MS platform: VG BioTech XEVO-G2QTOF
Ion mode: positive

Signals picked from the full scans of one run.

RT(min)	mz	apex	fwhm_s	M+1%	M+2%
13.00	128.973	4.2e2	4	-	-
13.00	97.969	8.8e2	3	9	-
13.00	138.996	5.0e2	2	-	-
13.00	227.982	4.0e2	5	-	-
13.00	148.471	3.6e2	2	-	-
13.01	114.967	3.8e2	1	-	-
13.01	170.982	3.5e2	1	-	-
13.01	184.964	4.5e2	3	-	-
13.01	287.885	5.3e2	1	-	-
13.01	282.908	4.4e2	1	-	-
13.02	155.993	5.3e2	3	-	-
13.02	139.968	3.5e2	2	-	-
13.02	494.816	4.1e2	1	-	-
13.02	145.930	7.4e2	9	-	-
13.02	176.971	3.6e2	1	-	-
13.02	137.966	3.4e2	1	-	-
13.03	110.522	4.2e2	3	-	-
13.03	142.961	4.9e2	1	-	-
13.03	184.961	4.0e2	3	-	-
13.03	246.862	4.5e2	3	-	-
13.03	184.984	7.4e2	1	-	-
13.03	159.963	8.5e2	1	-	-
13.03	453.780	8.2e2	2	-	-
13.03	154.966	4.4e2	1	-	-
13.03	141.982	4.1e2	3	-	-
13.04	126.972	5.2e2	1	-	-
13.04	259.891	3.5e2	3	-	-
13.04	453.786	8.3e2	2	-	-
13.04	303.892	4.2e2	1	-	-
13.04	494.809	3.6e2	6	-	-
13.04	276.894	3.8e2	1	-	-
13.05	276.898	6.7e2	3	-	-
13.05	512.828	4.2e2	1	-	-
13.05	109.023	4.1e2	1	-	-
13.05	304.888	4.8e2	1	-	-
13.05	172.956	4.8e2	2	-	-
13.06	152.994	3.6e2	1	-	-
13.06	453.793	5.3e2	1	-	-
13.06	153.015	4.0e2	2	-	-
13.06	155.992	3.9e2	2	-	-
13.06	186.981	3.8e2	1	-	-
13.06	129.952	3.6e2	1	-	-
13.06	167.982	3.6e2	1	-	-
13.06	287.890	6.5e2	4	-	-
13.07	183.987	8.7e2	7	-	-
13.07	159.970	5.3e2	1	-	-
13.07	147.969	4.5e2	1	-	-
13.07	195.997	4.0e2	0	-	-
13.07	126.957	3.4e2	2	-	-
13.07	453.786	8.7e2	1	-	-
13.07	153.011	5.1e2	3	-	-
13.07	275.888	4.8e2	3	-	-
13.08	172.961	4.0e2	1	-	-
13.08	303.883	7.9e2	2	-	-
13.08	304.890	5.5e2	2	-	-
13.08	139.987	4.1e2	3	-	-
13.08	89.508	8.9e2	1	-	-
13.09	246.863	3.5e2	2	-	-
13.09	114.970	3.5e2	1	-	-
13.09	89.506	7.6e2	1	-	-
13.09	187.956	4.2e2	1	-	-
13.09	139.964	5.2e2	7	-	-
13.09	276.895	4.9e2	1	-	-
13.09	200.992	3.8e2	1	-	-
13.09	275.891	5.8e2	1	-	-
13.09	453.775	3.9e2	1	26	-
13.09	172.955	3.8e2	3	-	-
13.09	186.981	3.4e2	1	-	-
13.10	147.973	5.1e2	1	-	-
13.10	246.861	4.0e2	1	-	-
13.10	303.887	6.1e2	2	-	-
13.10	142.958	4.9e2	1	-	-
13.11	183.988	6.4e2	2	-	-
13.11	184.986	7.1e2	15	-	-
13.11	154.967	4.3e2	2	-	-
13.11	187.960	3.4e2	1	-	-
13.12	303.884	7.0e2	1	-	-
13.12	276.899	4.4e2	2	-	-
13.12	241.882	4.4e2	1	-	-
13.12	159.969	4.2e2	0	-	-
13.12	453.786	8.7e2	3	-	-
13.12	180.989	4.5e2	2	-	-
13.12	147.970	4.6e2	1	-	-
13.13	195.992	3.6e2	4	-	-
13.13	110.520	3.6e2	0	-	-
13.13	153.013	3.9e2	2	-	-
13.13	287.883	3.7e2	1	-	-
13.13	128.971	3.6e2	5	-	-
13.14	97.969	9.6e2	9	-	-
13.14	172.956	4.1e2	1	-	-
13.14	199.986	9.6e2	1	-	-
13.14	183.986	4.9e2	1	-	-
13.15	114.967	3.5e2	1	-	-
13.15	276.900	4.0e2	3	-	-
13.15	126.972	3.9e2	1	-	-
13.15	187.957	3.6e2	2	-	-
13.15	159.965	9.7e2	2	-	-
13.15	142.961	6.3e2	2	-	-
13.16	139.963	6.5e2	2	-	-
13.16	303.888	4.6e2	2	-	-
13.16	154.966	3.5e2	2	-	-
13.16	276.897	5.9e2	2	-	-
13.16	275.890	3.7e2	1	-	-
13.17	195.993	3.7e2	1	-	-
13.17	117.934	5.2e2	1	-	-
13.17	172.956	3.4e2	2	-	-
13.18	142.959	6.4e2	1	-	-
13.18	184.960	3.6e2	3	-	-
13.18	182.963	4.3e2	2	-	-
13.18	303.880	4.0e2	1	-	-
13.18	154.965	4.1e2	3	-	-
13.19	143.960	3.7e2	1	-	-
13.19	258.892	6.1e2	1	-	-
13.19	241.887	3.9e2	1	-	-
13.19	303.884	4.6e2	2	-	-
13.19	304.891	4.2e2	1	-	-
13.20	183.986	6.1e2	0	-	-
13.21	258.888	8.0e2	2	-	-
13.21	183.990	3.5e2	2	-	-
13.21	258.884	9.6e2	2	-	-
13.21	287.892	4.7e2	1	-	-
13.21	195.993	3.6e2	2	-	-
13.21	142.962	5.6e2	6	-	-
13.22	453.786	6.5e2	2	-	-
13.22	184.990	4.9e2	1	-	-
13.22	287.886	3.9e2	3	-	-
13.22	241.884	3.4e2	2	-	-
13.22	180.988	3.7e2	2	-	-
13.23	159.968	7.8e2	2	-	-
13.23	131.968	3.5e2	1	-	-
13.24	276.898	4.9e2	1	-	-
13.24	263.866	3.4e2	1	-	-
13.24	258.885	8.3e2	1	-	-
13.24	142.963	5.0e2	1	-	-
13.25	159.963	6.5e2	1	-	-
13.26	163.939	4.5e2	1	-	-
13.26	180.991	3.6e2	1	-	-
13.26	143.960	4.4e2	3	-	-
13.26	183.988	4.8e2	2	-	-
13.27	89.508	3.8e2	2	-	-
13.27	159.966	7.2e2	3	-	-
13.27	303.882	4.6e2	1	-	-
13.28	111.985	5.2e2	3	-	-
13.28	96.963	5.8e2	1	-	-
13.29	142.959	4.7e2	2	-	-
13.29	172.956	3.6e2	2	-	-
13.29	156.968	6.3e2	1	-	-
13.29	184.989	5.0e2	1	-	-
13.29	199.985	5.1e2	1	-	-
13.29	183.992	3.9e2	1	-	-
13.29	453.779	3.7e2	1	-	-
13.30	159.974	4.1e2	2	-	-
13.30	141.984	3.5e2	1	-	-
13.31	159.963	6.1e2	1	17	-
13.31	89.510	4.1e2	1	-	-
13.31	276.897	4.1e2	3	-	-
13.32	180.990	4.7e2	1	-	-
13.32	258.887	6.3e2	3	-	-
13.33	184.985	7.7e2	11	-	-
13.33	159.964	5.7e2	1	-	-
13.34	184.989	5.0e2	1	-	-
13.34	143.960	4.4e2	3	-	-
13.34	111.985	3.6e2	3	-	-
13.35	145.928	5.3e2	1	-	-
13.35	114.970	3.7e2	1	-	-
13.37	258.890	5.9e2	1	-	-
13.37	182.962	5.0e2	1	-	-
13.37	276.894	3.6e2	1	-	-
13.37	156.968	3.5e2	1	-	-
13.37	199.990	3.5e2	1	-	-
13.38	97.969	6.8e2	5	-	-
13.38	156.966	4.0e2	4	-	-
13.38	184.961	4.4e2	0	-	-
13.39	453.786	5.0e2	1	-	-
13.39	117.937	3.7e2	2	-	-
13.39	139.967	3.9e2	1	-	-
13.39	142.961	4.9e2	2	-	-
13.40	118.944	5.6e2	1	-	-
13.40	199.986	4.0e2	1	-	-
13.40	183.988	5.0e2	3	-	-
13.41	159.967	8.1e2	2	-	-
13.41	110.021	3.8e2	1	-	-
13.41	142.961	5.1e2	2	-	-
13.43	139.965	7.7e2	1	-	-
13.43	171.991	4.3e2	1	-	-
13.43	159.967	8.1e2	4	-	-
13.43	96.963	3.9e2	2	-	-
13.44	183.986	4.1e2	1	-	-
13.45	145.930	5.3e2	1	-	-
13.45	276.897	3.7e2	2	-	-
13.46	142.963	4.4e2	2	-	-
13.46	199.989	4.2e2	1	-	-
13.46	258.882	3.5e2	1	-	-
13.46	187.958	3.8e2	1	-	-
13.47	183.987	3.5e2	1	-	-
13.47	258.882	3.6e2	1	-	-
13.48	184.985	7.7e2	4	-	-
13.48	145.929	5.2e2	3	-	-
13.48	186.981	3.6e2	1	-	-
13.48	96.960	4.2e2	4	-	-
